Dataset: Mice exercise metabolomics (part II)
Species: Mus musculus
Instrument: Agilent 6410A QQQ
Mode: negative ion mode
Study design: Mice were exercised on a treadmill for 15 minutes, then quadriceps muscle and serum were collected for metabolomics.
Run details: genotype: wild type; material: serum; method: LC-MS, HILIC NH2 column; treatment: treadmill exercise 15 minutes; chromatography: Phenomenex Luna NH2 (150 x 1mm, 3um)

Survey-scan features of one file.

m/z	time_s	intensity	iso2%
587.308	1062	7.4e3	11
400.009	1062	4.9e3	-
601.324	1063	1.0e4	-
573.294	1063	4.7e3	13
174.949	1066	5.5e3	-
208.936	1067	7.6e3	-
207.071	1067	4.2e3	-
247.042	1069	7.5e3	-
286.913	1069	6.2e3	-
232.925	1070	1.0e4	-
482.973	1079	8.6e3	-
458.929	1079	5.8e3	57
420.973	1081	1.3e4	-
502.995	1082	1.1e4	-
385.999	1085	8.7e3	-
422.965	1085	7.7e3	-
386.997	1086	6.6e3	16
831.017	1086	5.2e3	-
425.017	1087	3.0e4	-
770.999	1087	9.2e3	-
405.000	1087	5.2e3	-
407.004	1088	1.0e4	8
558.065	1088	8.0e3	-
384.997	1089	6.5e4	-
733.043	1089	6.3e4	13
445.017	1089	2.7e4	-
1119.045	1089	1.4e4	32
504.985	1089	4.9e3	-
755.041	1090	9.5e3	13
267.074	1090	7.3e3	-
1103.072	1090	7.0e3	28
347.041	1091	1.1e6	2
695.088	1091	4.1e5	6
1043.134	1091	9.4e4	12
1081.089	1091	5.3e4	19
135.032	1091	1.4e4	-
211.002	1091	8.4e3	-
717.069	1092	1.5e4	-
1065.115	1092	1.2e4	22
651.131	1093	7.4e4	6
303.084	1094	4.5e4	-
285.074	1094	2.1e4	-
369.023	1094	1.4e4	-
289.071	1094	8.1e3	-
271.059	1096	5.9e3	-
306.078	1099	4.3e3	-
247.043	1104	7.4e3	-
210.933	1104	4.4e3	-
154.949	1106	4.3e3	-
232.926	1108	1.3e4	-
208.936	1108	1.0e4	-
172.960	1109	8.7e3	-
288.911	1110	4.1e3	-
175.045	1111	8.2e3	-
286.913	1111	7.3e3	-
197.041	1120	3.6e4	-
116.027	1120	4.8e3	-
293.997	1120	4.7e3	-
191.022	1121	3.4e5	2
197.043	1121	3.6e4	-
294.995	1121	2.0e4	6
294.000	1121	4.9e3	-
111.011	1122	2.1e4	-
411.078	1122	5.4e3	7
129.021	1131	1.6e4	-
173.010	1131	1.1e4	-
85.032	1131	4.6e3	-
154.948	1134	4.5e3	-
980.017	1135	5.8e4	-
955.972	1135	2.2e4	-
232.926	1135	1.1e4	-
247.043	1146	6.1e3	45
247.044	1156	6.5e3	-
426.024	1169	9.1e4	3
463.979	1169	1.0e4	12
427.025	1170	1.2e4	-
448.006	1170	4.4e3	-
208.937	1192	1.5e4	-
288.912	1221	6.1e3	-
210.934	1222	6.8e3	-
247.047	1230	4.2e3	-
207.074	1234	4.6e3	-
258.924	1235	4.3e3	-
232.927	1249	2.1e4	-
286.914	1262	1.3e4	-
288.912	1262	6.1e3	-
210.934	1285	7.3e3	-
175.046	1324	9.0e3	-
154.950	1325	8.2e3	-
172.960	1341	1.7e4	-
175.046	1344	8.3e3	-
154.950	1349	9.1e3	-
207.071	1350	5.5e3	-
172.959	1352	1.7e4	-
175.046	1356	8.9e3	-
258.924	1359	5.7e3	-
207.072	1362	5.1e3	-
208.940	1363	1.2e4	-
232.930	1365	1.8e4	-
175.048	1366	8.4e3	-
258.922	1371	6.2e3	-
208.940	1375	1.3e4	-
154.953	1375	9.1e3	-
336.905	1375	5.7e3	-
232.928	1380	1.9e4	-
210.937	1380	5.2e3	-
286.916	1382	1.1e4	-
207.076	1386	4.6e3	-
175.051	1395	8.7e3	-
210.939	1395	5.5e3	-
207.077	1395	5.2e3	-
154.954	1398	8.8e3	-
258.927	1399	6.8e3	-
258.928	1422	7.2e3	-
172.965	1425	1.9e4	-
232.932	1425	1.8e4	-
154.954	1428	1.1e4	-
175.050	1428	1.0e4	-
336.901	1439	6.4e3	-
210.936	1443	5.7e3	-
172.961	1447	1.9e4	-
258.925	1448	7.3e3	-
312.912	1450	4.3e3	-
175.046	1451	1.1e4	-
208.938	1454	1.3e4	-
286.915	1455	1.1e4	51
154.951	1455	1.1e4	-
286.915	1459	1.0e4	-
312.910	1466	4.1e3	-
207.073	1471	6.0e3	-
258.924	1478	7.8e3	-
175.046	1479	1.1e4	-
208.943	1487	1.2e4	-
288.917	1487	4.7e3	-
232.933	1489	1.9e4	-
154.955	1489	1.1e4	-
172.966	1491	1.9e4	-
258.930	1491	7.5e3	-
210.939	1491	5.6e3	-
286.916	1492	1.1e4	-
175.052	1493	1.1e4	-
286.920	1493	9.8e3	-
312.912	1497	4.8e3	-
208.938	1501	1.3e4	-
258.925	1507	7.8e3	-
207.073	1509	6.6e3	-
175.048	1517	1.0e4	-
258.926	1517	7.9e3	-
154.951	1519	1.1e4	-
336.903	1519	7.0e3	-
172.962	1520	2.1e4	-
232.928	1520	1.8e4	-
208.940	1521	1.3e4	-
210.937	1521	6.4e3	-
288.915	1523	5.2e3	-
207.074	1524	6.3e3	-
288.915	1529	4.9e3	-
210.938	1531	5.9e3	-
207.076	1533	6.0e3	-
154.949	1537	1.1e4	-
172.960	1538	2.0e4	-
207.071	1538	6.2e3	-
980.016	1539	5.9e4	-
955.972	1539	2.1e4	34
805.987	1539	5.0e3	-
207.078	1554	6.7e3	-
312.912	1554	4.7e3	-
208.941	1555	1.3e4	-
336.905	1559	6.8e3	-
207.073	1559	6.5e3	-
154.951	1564	1.1e4	-
175.046	1566	1.1e4	-
208.940	1570	1.3e4	-
286.917	1570	1.1e4	-
258.929	1576	7.9e3	-
207.074	1576	6.2e3	-
288.915	1577	5.2e3	-
966.001	1581	5.8e3	-
232.930	1584	1.9e4	-
210.939	1584	5.7e3	-
312.914	1584	4.4e3	-
175.049	1585	1.2e4	-
210.941	1592	6.2e3	-
172.967	1594	2.0e4	-
336.907	1596	6.4e3	-
208.947	1604	1.7e4	-
154.955	1605	1.3e4	-
172.964	1606	2.4e4	-
288.923	1610	5.5e3	-
208.941	1614	1.8e4	-
286.917	1616	1.2e4	-
210.938	1616	8.0e3	-
255.240	1622	8.2e3	-
265.155	1622	6.8e3	-
248.980	1626	2.2e4	6
207.076	1626	9.9e3	-
210.937	1633	7.9e3	-
247.049	1637	7.5e3	-
288.916	1644	5.8e3	-
207.074	1646	1.1e4	-
